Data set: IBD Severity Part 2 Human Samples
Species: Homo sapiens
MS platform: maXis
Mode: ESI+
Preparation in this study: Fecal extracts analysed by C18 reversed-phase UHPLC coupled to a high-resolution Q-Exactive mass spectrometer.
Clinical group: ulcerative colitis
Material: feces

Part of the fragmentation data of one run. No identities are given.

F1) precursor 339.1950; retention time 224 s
	[164.0701,999]
	[136.0749,653]
	[165.0727,116]
	[182.0805,84]
	[137.0779,45]
	[83.0844,29]
	[166.0725,14]
	[122.0592,12]
	[126.0910,10]
	[120.0792,10]

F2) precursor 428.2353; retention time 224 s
	[428.2300,999]
	[305.1491,512]
	[370.2114,196]
	[138.0539,146]
	[245.1287,126]
	[426.2160,117]
	[425.2213,76]
	[425.7199,41]
	[89.0580,40]
	[306.1525,38]
	[126.0902,32]
	[302.1369,30]
	[133.0842,30]
	[287.1362,29]
	[426.7179,26]
	[303.1378,26]
	[371.2148,22]
	[86.0974,21]
	[180.1048,18]
	[177.1139,17]
	[275.1745,17]
	[95.0481,16]
	[412.2245,15]
	[144.0768,14]
	[140.0693,13]
	[185.1281,13]
	[245.1854,13]
	[322.1361,13]
	[293.1872,12]
	[196.0871,12]
	[406.1314,12]
	[413.2244,11]
	[83.0841,11]
	[216.1392,11]
	[233.1317,11]
	[173.1266,11]

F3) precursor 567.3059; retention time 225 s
	[567.2985,999]
	[564.2872,135]
	[564.7943,84]
	[565.2917,60]
	[89.0597,37]
	[177.1127,25]
	[133.0838,16]
	[437.2318,16]
	[565.3695,14]
	[126.0893,13]
	[182.0827,12]
	[261.1285,11]
	[243.1184,10]
	[215.1375,9]
	[217.1035,9]
	[548.2402,8]
	[565.2050,8]
	[125.0653,8]
	[565.2429,8]
	[349.1901,8]
	[180.1020,8]
	[273.1640,8]
	[481.2599,8]
	[178.1144,8]
	[393.2220,8]
	[136.0702,7]
	[113.0585,7]
	[303.1833,7]
	[187.1095,6]
	[498.2593,6]
	[189.1385,6]
	[438.2325,6]
	[209.0861,6]
	[327.1646,6]
	[407.2248,6]
	[414.2065,6]

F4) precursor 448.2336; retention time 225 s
	[448.2279,999]
	[168.1008,523]
	[180.1026,364]
	[89.0585,328]
	[145.1329,297]
	[379.1508,279]
	[293.1833,264]
	[361.1445,222]
	[133.0846,215]
	[275.1770,209]
	[309.0853,181]
	[132.0106,147]
	[126.0895,126]
	[206.0826,124]
	[150.0930,119]
	[166.0896,116]
	[397.1664,108]
	[130.0852,99]
	[177.1085,96]
	[305.1503,93]
	[362.1407,88]
	[122.0638,85]
	[387.1945,84]
	[181.1022,77]
	[418.2393,77]
	[137.0592,76]
	[134.0930,72]
	[114.0991,72]
	[87.0407,71]
	[291.1720,68]
	[343.1243,68]
	[210.1131,67]
	[111.0390,64]
	[423.2054,64]
	[358.1419,63]
	[290.1319,61]

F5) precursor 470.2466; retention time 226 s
	[470.2413,999]
	[467.2325,44]
	[468.3099,30]
	[156.0757,22]
	[467.2939,21]
	[467.7321,19]
	[468.2398,19]
	[133.0842,11]
	[347.1668,10]
	[180.1000,8]
	[129.1020,8]
	[110.0708,7]
	[129.0544,7]
	[144.0770,7]
	[435.2150,7]
	[89.0599,6]
	[375.2053,6]
	[387.2632,6]
	[395.1466,6]
	[111.0438,6]
	[419.2402,6]
	[305.1551,6]
	[211.1128,6]
	[343.1690,6]
	[346.1217,6]
	[391.1898,5]
	[84.0824,5]

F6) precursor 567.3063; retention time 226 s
	[567.2987,999]
	[564.2911,120]
	[564.7896,97]
	[133.0857,49]
	[565.2943,48]
	[89.0600,38]
	[177.1110,26]
	[287.1538,22]
	[195.1206,21]
	[565.3622,17]
	[250.1446,15]
	[229.1562,15]
	[565.7905,14]
	[239.1507,14]
	[293.1843,14]
	[419.2280,13]
	[217.1171,13]
	[180.1005,13]
	[375.1992,12]
	[556.8114,12]
	[305.1848,11]
	[199.1001,11]
	[184.1032,11]
	[359.1426,10]
	[116.0668,10]
	[339.1660,10]
	[395.1399,10]
	[421.2093,10]
	[245.1363,10]
	[99.0406,9]
	[451.1949,9]
	[525.2809,9]
	[111.0447,9]
	[261.1304,9]
	[201.1192,9]
	[377.0916,9]

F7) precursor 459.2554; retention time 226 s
	[89.0593,999]
	[133.0831,595]
	[391.1943,574]
	[177.1120,563]
	[435.2168,548]
	[349.1837,494]
	[199.1804,470]
	[180.1001,455]
	[227.1757,423]
	[111.0424,359]
	[86.0960,344]
	[129.0532,342]
	[87.0419,333]
	[99.0430,310]
	[428.2267,282]
	[144.0785,281]
	[393.2173,281]
	[347.1724,262]
	[336.2262,251]
	[437.2349,247]
	[261.1311,245]
	[126.0892,230]
	[419.2246,230]
	[210.1120,225]
	[331.1692,223]
	[287.1555,210]
	[215.1417,208]
	[199.0945,206]
	[164.0738,204]
	[231.1766,202]
	[168.0988,200]
	[436.2208,187]
	[457.2552,185]
	[375.1972,180]
	[90.0613,174]
	[120.0809,163]

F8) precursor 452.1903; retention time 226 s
	[168.1013,999]
	[132.0105,459]
	[150.0899,359]
	[309.0883,206]
	[169.1055,199]
	[327.1010,180]
	[108.0799,155]
	[275.1759,134]
	[293.1841,130]
	[180.1010,130]
	[450.2457,110]
	[226.0903,105]
	[206.0779,97]
	[126.0912,84]
	[162.0914,78]
	[310.0907,70]
	[86.0048,66]
	[249.1295,63]
	[120.0795,62]
	[233.1664,62]
	[292.1162,60]
	[136.0765,54]
	[210.1136,51]
	[151.0942,51]
	[330.1362,47]
	[190.0847,45]
	[311.0777,45]
	[116.0715,44]
	[88.0198,42]
	[263.0852,42]
	[232.1151,41]
	[222.0580,40]
	[349.1851,39]
	[199.0682,39]
	[308.1146,38]
	[204.0863,37]

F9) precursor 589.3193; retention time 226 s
	[589.3126,999]
	[586.3022,133]
	[586.8065,108]
	[587.3055,48]
	[133.0838,37]
	[89.0579,21]
	[331.1738,18]
	[217.1063,17]
	[177.1110,14]
	[587.8021,14]
	[283.1684,12]
	[437.2318,11]
	[180.0983,11]
	[155.0722,11]
	[236.0389,10]
	[261.1263,10]
	[349.1956,8]
	[361.1731,8]
	[402.2057,8]
	[86.0952,8]
	[201.1212,7]
	[375.1997,7]
	[243.1239,7]
	[305.1595,7]
	[317.1784,7]
	[239.1458,6]
	[433.1964,6]
	[525.2841,6]
	[393.2123,6]
	[199.0924,6]
	[503.2431,6]
	[317.1404,6]
	[578.8188,6]
	[175.0962,5]
	[335.1106,5]
	[347.1702,5]

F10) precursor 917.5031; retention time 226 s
	[917.4942,999]
	[305.1841,61]
	[182.0827,58]
	[595.3015,37]
	[361.1760,34]
	[405.1470,32]
	[601.2759,31]
	[420.2344,30]
	[501.1961,30]
	[737.3087,30]
	[573.3284,28]
	[730.3802,27]
	[319.1667,26]
	[612.3472,26]
	[676.2474,26]

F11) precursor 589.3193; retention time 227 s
	[589.3118,999]
	[586.3030,172]
	[586.8060,76]
	[587.3021,43]
	[133.0862,28]
	[89.0595,21]
	[403.1325,16]
	[177.1106,15]
	[236.0349,12]
	[305.1568,12]
	[393.2089,9]
	[587.8035,8]
	[180.1001,8]
	[217.1094,7]
	[349.1760,7]
	[111.0432,6]
	[280.0218,6]
	[261.1282,6]
	[199.0968,6]
	[385.1225,6]
	[166.0853,6]
	[95.0475,6]
	[120.0850,6]
	[243.1296,6]
	[578.3217,5]
	[265.1275,5]
	[578.8203,5]
	[528.2198,5]
	[565.2964,5]
	[579.3201,5]
	[293.1837,5]

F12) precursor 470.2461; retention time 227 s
	[470.2414,999]
	[347.1718,420]
	[348.1771,79]
	[468.3052,73]
	[156.0765,65]
	[467.2995,65]
	[467.2307,59]
	[303.1736,36]
	[395.1452,32]
	[110.0702,32]
	[120.0795,30]
	[450.2978,29]
	[180.0993,25]
	[126.0905,25]
	[468.2372,23]
	[272.0958,21]
	[84.0789,21]
	[349.1799,19]
	[422.2767,18]
	[89.0591,18]
	[138.0900,18]
	[449.2992,18]
	[128.0694,17]
	[207.0687,17]
	[422.3190,17]
	[307.1201,17]
	[133.0838,17]
	[287.1551,17]
	[454.2549,16]
	[344.1794,16]
	[124.0717,16]
	[285.1635,16]
	[315.1639,15]
	[315.2374,15]
	[430.1787,15]
	[70.0658,15]

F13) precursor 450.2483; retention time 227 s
	[450.2429,999]
	[168.1007,135]
	[293.1847,117]
	[448.2274,116]
	[132.0102,81]
	[447.2386,76]
	[448.7301,60]
	[275.1747,56]
	[447.7377,53]
	[309.0880,45]
	[89.0589,28]
	[180.1033,27]
	[133.0843,25]
	[150.0939,23]
	[327.1007,21]
	[206.0803,21]
	[108.0806,17]
	[166.0845,16]
	[120.0800,16]
	[188.0975,16]
	[249.1242,15]
	[361.1440,15]
	[126.0906,15]
	[177.1073,12]
	[276.1806,12]
	[383.1523,12]
	[292.1339,12]
	[310.0969,12]
	[226.0869,12]
	[360.1742,11]
	[155.0756,10]
	[379.1555,10]
	[167.0912,10]
	[258.1635,10]
	[308.1106,10]
	[265.0988,9]

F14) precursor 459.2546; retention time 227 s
	[207.1118,999]
	[235.1069,596]
	[86.0959,371]
	[213.1585,303]
	[185.1651,290]
	[116.0697,217]
	[210.1157,159]
	[231.1677,158]
	[245.1848,134]
	[227.1761,119]
	[126.0908,99]
	[303.1650,96]
	[199.1782,93]
	[72.0797,86]
	[246.1915,85]
	[348.1910,81]
	[133.0844,77]
	[89.0580,76]
	[180.1005,76]
	[301.1589,75]
	[428.2087,75]
	[394.1262,73]
	[229.1580,72]
	[289.1169,68]
	[400.2161,68]
	[457.2368,66]
	[120.0770,64]
	[393.2048,63]
	[208.1193,59]
	[183.0578,55]
	[435.2206,55]
	[456.2491,55]
	[70.0649,55]
	[326.2470,55]
	[308.1065,54]
	[212.1298,49]

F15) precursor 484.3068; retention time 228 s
	[484.3001,999]
	[110.0702,388]
	[438.2960,325]
	[156.0756,295]
	[439.2964,106]
	[466.2890,87]
	[83.0592,81]
	[482.2956,74]
	[130.0681,72]
	[420.2945,64]
	[182.0806,57]
	[112.0871,56]
	[482.2573,55]
	[166.0878,54]
	[435.2192,54]
	[260.1029,51]
	[95.0554,51]
	[421.2852,49]
	[455.2293,48]
	[136.0778,47]
	[177.1086,47]
	[363.1386,46]
	[180.1004,46]
	[81.0689,44]
	[347.1683,44]
	[437.2272,43]
	[129.1035,42]
	[84.0804,40]
	[222.0717,40]
	[234.0739,40]
	[419.2646,40]
	[345.1588,39]
	[93.0478,39]
	[277.1009,39]
	[349.1874,39]
	[301.1382,38]

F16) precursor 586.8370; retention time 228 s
	[133.0849,999]
	[177.1118,768]
	[89.0588,664]
	[284.0901,469]
	[403.1331,450]
	[287.1466,403]
	[236.0380,397]
	[182.0815,388]
	[280.0266,314]
	[239.1479,295]
	[126.0903,282]
	[261.1310,274]
	[481.2538,269]
	[305.1561,257]
	[155.0685,233]
	[99.0423,227]
	[509.2228,206]
	[550.1461,204]
	[393.2102,197]
	[343.1092,193]
	[111.0446,191]
	[184.1000,189]
	[462.1969,187]
	[356.2154,185]
	[331.1693,178]
	[584.2064,176]
	[195.1253,174]
	[585.2775,172]
	[73.0274,170]
	[116.0709,168]
	[482.2758,163]
	[580.9138,161]
	[464.1861,155]
	[464.7303,151]
	[521.2595,151]
	[131.0669,149]

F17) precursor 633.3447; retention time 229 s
	[633.3377,999]
	[343.1652,175]
	[630.3347,100]
	[133.0848,74]
	[630.8311,70]
	[344.1686,62]
	[631.3329,48]
	[467.2408,43]
	[511.2343,39]
	[510.2245,39]
	[89.0580,26]
	[177.1123,23]
	[468.2398,21]
	[481.2605,20]
	[393.2040,20]
	[305.1575,19]
	[631.2245,18]
	[319.1651,17]
	[166.0868,15]
	[233.1548,15]
	[469.2547,15]
	[622.3466,15]
	[630.2314,15]
	[466.2410,15]
	[86.0951,14]
	[155.0683,14]
	[375.1928,13]
	[622.8444,12]
	[293.1376,12]
	[221.1377,11]
	[355.1161,11]
	[392.1826,11]
	[279.1270,11]
	[282.0030,10]
	[229.1537,10]
	[567.2070,10]

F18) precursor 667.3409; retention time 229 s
	[466.2332,999]
	[467.2411,873]
	[635.3068,557]
	[468.2460,352]
	[636.3103,278]
	[499.2692,226]
	[510.2200,187]
	[633.3400,119]
	[373.1751,103]
	[469.2507,88]
	[511.2311,86]
	[343.1648,76]
	[438.2080,69]
	[498.2589,67]
	[633.8369,52]
	[500.2672,50]
	[422.2403,45]
	[627.2831,42]
	[374.1797,42]
	[180.1001,41]
	[465.2157,35]
	[376.0537,31]
	[114.1022,30]
	[452.2173,30]
	[84.0799,29]
	[343.1348,29]
	[277.0954,28]
	[637.3134,25]
	[341.1487,24]
	[229.1204,24]
	[344.1642,23]
	[512.2208,22]
	[634.2957,22]
	[359.1588,21]
	[493.2129,21]
	[534.2281,21]

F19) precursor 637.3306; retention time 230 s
	[344.1726,999]
	[637.3230,491]
	[343.1653,358]
	[469.2576,236]
	[345.1759,219]
	[512.2388,160]
	[470.2615,74]
	[513.2421,57]
	[468.2492,31]
	[346.1782,23]
	[633.8399,21]
	[634.3423,14]
	[471.2667,12]
	[514.2479,11]

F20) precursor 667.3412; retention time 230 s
	[466.2333,999]
	[467.2427,804]
	[635.3069,678]
	[468.2481,335]
	[636.3130,292]
	[633.3408,201]
	[499.2670,195]
	[510.2196,187]
	[373.1778,141]
	[343.1629,127]
	[633.8488,122]
	[438.2021,112]
	[469.2535,94]
	[498.2619,88]
	[641.3200,82]
	[511.2270,74]
	[500.2625,68]
	[344.1630,68]
	[374.1824,66]
	[667.3384,64]
	[637.3203,43]
	[641.8250,43]
	[634.8379,42]
	[319.1605,41]
	[180.1033,40]
	[360.2089,39]
	[86.0964,38]
	[166.0857,38]
	[348.1592,37]
	[642.3412,37]
	[597.2972,37]
	[303.1660,35]
	[394.2139,35]
	[349.1792,33]
	[508.1941,33]
	[619.2975,33]

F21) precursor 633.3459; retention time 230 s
	[633.3369,999]
	[469.2578,515]
	[344.1727,419]
	[512.2393,248]
	[343.1649,145]
	[630.3283,140]
	[630.8280,88]
	[133.0854,80]
	[470.2602,71]
	[468.2502,66]
	[345.1743,50]
	[631.3254,44]
	[89.0583,28]
	[177.1117,28]
	[513.2430,28]
	[510.2248,20]
	[327.1985,16]
	[243.1207,16]
	[631.8295,14]
	[437.2354,11]
	[305.1561,11]
	[622.3502,11]
	[126.0881,9]
	[393.2091,9]
	[630.2680,9]
	[622.8399,9]
	[261.1305,8]
	[375.2021,7]
	[283.1744,7]
	[166.0915,7]
	[459.2891,7]
	[213.1239,7]
	[228.1317,7]
	[620.3063,7]
	[331.1716,7]
	[494.2256,6]

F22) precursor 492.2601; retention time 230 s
	[492.2527,999]
	[133.0856,115]
	[229.1512,88]
	[126.0921,73]
	[180.1033,72]
	[182.0787,65]
	[89.0578,64]
	[83.0842,62]
	[144.0795,62]
	[206.0819,62]
	[347.1543,56]
	[235.1060,54]
	[490.2913,53]
	[348.1153,51]
	[210.1116,47]
	[285.1296,47]
	[352.1429,46]
	[155.0706,44]
	[462.2050,43]
	[199.1798,42]
	[279.1711,42]
	[303.1671,41]
	[421.2363,37]
	[286.1350,37]
	[334.1247,37]
	[366.0600,36]
	[129.0984,35]
	[338.1310,35]
	[348.1505,35]
	[421.1744,35]
	[137.0594,35]
	[345.1438,35]
	[430.2155,35]
	[130.0845,34]
	[187.0777,34]
	[330.1220,34]

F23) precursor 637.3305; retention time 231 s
	[344.1726,999]
	[637.3231,433]
	[343.1649,311]
	[469.2570,221]
	[345.1759,218]
	[512.2387,142]
	[633.8389,110]
	[470.2616,72]
	[634.3394,68]
	[513.2425,48]
	[468.2481,29]
	[346.1790,29]
	[634.8422,19]
	[471.2665,14]
	[510.2209,13]
	[329.1479,11]

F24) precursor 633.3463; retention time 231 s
	[633.3382,999]
	[630.3284,168]
	[469.2565,150]
	[344.1737,139]
	[630.8301,103]
	[512.2377,80]
	[631.3311,54]
	[133.0851,45]
	[343.1634,40]
	[345.1773,19]
	[470.2579,18]
	[468.2454,16]
	[510.2238,15]
	[177.1122,15]
	[631.8336,14]
	[89.0593,13]
	[481.2608,13]
	[305.1562,11]
	[513.2473,10]
	[261.1325,9]
	[393.2159,9]
	[175.0985,8]
	[155.0725,8]
	[622.3448,7]
	[217.1054,6]
	[287.1471,6]
	[243.1185,6]
	[622.8492,6]
	[437.2361,6]
	[331.1726,5]
	[239.1468,5]

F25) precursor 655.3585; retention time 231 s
	[655.3511,999]
	[652.3427,127]
	[652.8491,117]
	[133.0850,74]
	[653.3528,59]
	[177.1114,29]
	[437.2299,29]
	[89.0596,26]
	[305.1552,21]
	[305.1872,21]
	[303.1326,18]
	[653.2690,18]
	[86.0950,18]
	[644.8852,15]
	[261.1321,15]
	[481.2564,15]
	[637.3175,15]
	[634.3313,14]
	[484.2480,13]
	[622.0358,13]
	[525.2858,13]
	[201.0854,13]
	[431.2246,13]
	[653.2245,12]
	[635.2906,12]
	[525.1411,12]
	[652.2380,12]
	[533.0970,11]
	[180.1005,11]
	[431.1561,11]
	[303.1685,11]
	[483.2242,10]
	[243.1200,10]
	[319.1664,10]
	[327.2069,10]
	[359.1504,10]

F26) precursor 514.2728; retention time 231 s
	[514.2678,999]
	[511.7623,38]
	[512.2643,30]
	[89.0589,27]
	[511.2569,25]
	[229.1530,19]
	[144.0763,14]
	[177.1111,13]
	[187.1174,12]
	[126.0878,11]
	[166.0879,11]
	[345.1425,11]
	[111.0449,10]
	[130.0623,10]
	[482.2667,10]
	[359.2327,9]
	[138.0883,9]
	[392.1532,9]
	[219.1423,9]
	[366.1120,9]
	[383.2834,8]
	[435.2188,8]
	[465.6638,8]
	[510.2020,8]
	[180.1016,8]
	[465.1747,8]
	[273.1254,8]
	[319.1641,8]
	[466.2141,8]
	[168.0997,8]
	[486.2187,7]
	[512.3375,7]
	[211.0771,7]

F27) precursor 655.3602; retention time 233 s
	[655.3511,999]
	[652.3438,169]
	[652.8470,116]
	[133.0853,67]
	[653.3453,41]
	[89.0588,33]
	[177.1114,24]
	[393.2106,18]
	[437.2385,17]
	[644.3602,16]
	[653.8472,15]
	[481.2595,13]
	[175.0948,12]
	[375.2038,12]
	[305.1581,11]
	[419.2230,11]
	[349.1807,11]
	[283.1756,11]
	[327.1970,10]
	[303.1354,10]
	[134.0909,9]
	[195.1191,9]
	[87.0432,9]
	[217.1042,8]
	[644.8589,8]
	[261.1299,8]
	[645.3708,8]
	[120.0816,8]
	[173.0764,8]
	[291.1737,7]
	[131.0688,7]
	[287.1497,7]
	[482.2599,7]
	[126.0908,6]
	[635.3027,6]
	[221.1366,6]

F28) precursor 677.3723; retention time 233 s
	[677.3648,999]
	[674.3564,166]
	[674.8568,67]
	[675.3527,44]
	[133.0845,29]
	[675.8532,25]
	[367.2061,22]
	[393.2107,22]
	[658.2081,17]
	[349.1805,17]
	[666.8754,16]
	[437.2358,14]
	[321.1439,14]
	[481.2616,13]
	[327.1983,12]
	[89.0596,10]
	[675.2626,10]
	[177.1137,10]
	[674.2288,10]
	[87.0418,9]
	[279.1787,9]
	[666.3810,9]
	[134.0893,8]
	[201.1065,8]
	[592.7792,8]
	[371.1628,8]
	[305.1529,8]
	[559.0831,8]
	[575.2419,7]
	[305.1857,7]
	[229.1566,7]
	[333.0564,7]
	[368.2100,7]
	[549.2789,7]
	[415.2504,7]
	[291.1720,7]

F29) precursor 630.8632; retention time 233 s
	[133.0853,999]
	[89.0589,592]
	[177.1123,478]
	[287.1477,221]
	[239.1488,191]
	[283.1772,166]
	[481.2581,154]
	[195.1210,148]
	[199.0980,147]
	[155.0681,146]
	[305.1548,140]
	[622.3434,138]
	[243.1228,130]
	[175.0962,128]
	[331.1752,127]
	[622.8400,113]
	[111.0421,111]
	[221.1378,108]
	[437.2415,98]
	[157.0848,97]
	[261.1331,89]
	[375.2037,83]
	[463.2501,81]
	[259.0925,78]
	[393.2120,78]
	[349.1829,75]
	[153.0836,74]
	[131.0697,73]
	[629.3265,73]
	[415.2594,72]
	[371.2290,71]
	[569.3030,71]
	[265.1659,69]
	[627.3725,67]
	[156.0737,66]
	[229.1525,63]

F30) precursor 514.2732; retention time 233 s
	[514.2684,999]
	[229.1534,561]
	[70.0649,122]
	[120.0791,103]
	[389.1379,92]
	[302.1449,72]
	[275.1839,63]
	[311.0809,61]
	[512.2460,60]
	[388.2026,58]
	[484.1900,55]
	[133.0838,54]
	[343.1651,54]
	[126.0907,51]
	[333.0648,51]
	[493.3110,49]
	[504.2007,48]
	[86.0975,46]
	[466.2318,45]
	[328.1689,41]
	[389.1931,39]
	[451.1715,39]
	[512.1815,39]
	[460.2747,37]
	[345.1413,37]
	[111.0420,35]
	[129.1021,35]
	[363.2008,35]
	[375.1494,35]
	[390.0916,35]
	[177.1104,34]
	[385.2162,34]
	[247.1412,34]
	[333.1389,34]
	[388.7053,33]
	[130.0802,33]
